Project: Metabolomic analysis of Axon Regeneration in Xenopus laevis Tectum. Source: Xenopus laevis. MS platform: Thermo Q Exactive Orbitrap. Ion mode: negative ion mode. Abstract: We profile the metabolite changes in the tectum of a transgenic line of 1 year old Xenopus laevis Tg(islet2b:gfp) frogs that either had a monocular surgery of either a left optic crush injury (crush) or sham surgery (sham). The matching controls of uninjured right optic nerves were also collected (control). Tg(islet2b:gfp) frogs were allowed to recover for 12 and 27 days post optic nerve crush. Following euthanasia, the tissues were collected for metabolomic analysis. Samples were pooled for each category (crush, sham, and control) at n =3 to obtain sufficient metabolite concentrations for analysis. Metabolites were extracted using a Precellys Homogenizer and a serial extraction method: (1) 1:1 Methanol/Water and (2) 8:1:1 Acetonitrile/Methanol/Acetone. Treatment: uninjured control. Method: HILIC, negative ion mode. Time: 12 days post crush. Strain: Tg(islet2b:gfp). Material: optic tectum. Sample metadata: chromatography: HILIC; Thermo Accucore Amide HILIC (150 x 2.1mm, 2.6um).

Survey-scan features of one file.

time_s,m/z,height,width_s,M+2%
308,132.9226,4.7e5,12,-
308,145.9228,4.6e5,10,-
308,132.8993,3.9e5,13,-
308,169.8630,3.8e5,8,-
308,219.8552,3.2e5,4,-
308,221.8523,2.9e5,4,-
308,137.8910,2.9e5,10,-
308,209.8336,2.6e5,7,-
308,307.9905,2.6e5,10,-
309,112.9846,3.9e6,5,-
309,116.9275,1.1e6,5,-
309,135.0750,3.3e5,6,-
309,89.0233,3.1e5,15,-
309,129.0548,2.3e5,12,-
312,134.8937,7.8e6,12,-
312,92.0060,4.5e6,5,-
313,136.8909,1.7e6,6,-
313,257.8195,1.1e6,18,-
313,255.8224,1.1e6,12,-
313,116.9275,8.5e5,6,-
313,155.8650,7.3e5,8,-
313,259.8166,3.4e5,12,-
313,132.8993,2.9e5,7,-
314,80.9736,1.8e6,5,-
314,89.0233,3.7e5,9,-
314,135.0750,2.9e5,7,-
315,91.0024,3.2e8,14,1
316,92.0058,7.0e6,10,-
316,105.0182,3.3e6,10,-
316,82.9707,1.1e6,9,-
316,137.0082,9.8e5,6,-
316,75.0075,2.8e5,20,-
316,84.0079,2.4e5,10,-
317,91.0024,2.1e8,4,1
319,91.0024,1.7e8,4,-
319,187.8603,5.4e5,3,-
319,82.9528,3.0e5,4,-
320,160.8412,6.7e6,4,-
320,190.9279,6.8e5,3,13
321,80.9736,1.9e6,5,-
321,189.8575,7.4e5,4,-
321,221.8522,3.8e5,5,-
322,172.0873,2.4e7,6,-
322,134.8640,4.2e6,6,-
322,112.9845,4.0e6,14,-
322,218.0933,3.8e6,7,-
322,134.8650,2.3e6,6,-
322,190.9280,1.3e6,4,7
322,158.8460,1.2e6,5,-
322,123.9011,9.4e5,5,-
322,136.8610,6.6e5,6,-
322,186.1031,4.6e5,7,-
322,155.8733,3.8e5,6,-
322,200.1189,3.5e5,6,-
322,214.1347,3.4e5,7,-
322,189.9310,2.7e5,7,-
323,197.8075,3.0e7,6,45
323,195.8104,2.3e7,6,-
323,160.8413,2.1e7,6,95
323,132.8669,8.0e6,5,-
323,164.8354,6.3e6,6,10
323,205.8393,3.3e6,5,99
323,208.0644,3.2e6,7,32
323,201.8017,3.0e6,5,8
323,136.8621,2.1e6,6,-
323,187.8605,2.0e6,6,-
323,219.8551,1.6e6,4,-
323,193.8151,1.4e6,5,-
323,209.8335,1.1e6,5,-
323,235.0836,1.0e6,5,-
323,170.8702,7.1e5,5,-
323,286.0813,5.7e5,5,-
323,223.8493,5.1e5,4,-
323,256.0497,5.0e5,5,21
323,172.8672,4.3e5,5,-
323,125.8993,4.2e5,6,-
323,180.8991,3.9e5,4,-
323,158.9903,3.8e5,7,-
323,138.8592,3.7e5,6,-
328,197.8077,2.7e7,4,48
328,160.8415,2.2e7,4,-
328,195.8107,2.2e7,4,1
328,162.8385,2.1e7,4,32
328,172.0875,1.3e7,4,-
328,132.8670,8.9e6,3,-
328,134.8645,8.5e6,4,-
328,208.0645,3.0e6,8,31
328,205.8396,2.8e6,4,98
328,187.8607,2.6e6,4,1
328,201.8019,2.5e6,4,8
328,136.8623,2.0e6,4,-
328,218.0935,1.9e6,4,-
328,219.8554,1.4e6,4,-
328,235.0839,1.4e6,4,-
328,193.8154,1.3e6,4,-
328,158.8461,1.3e6,4,-
328,123.9012,1.2e6,4,-
328,209.8337,8.5e5,4,-
328,170.8704,7.1e5,5,-
328,166.8326,6.6e5,4,-
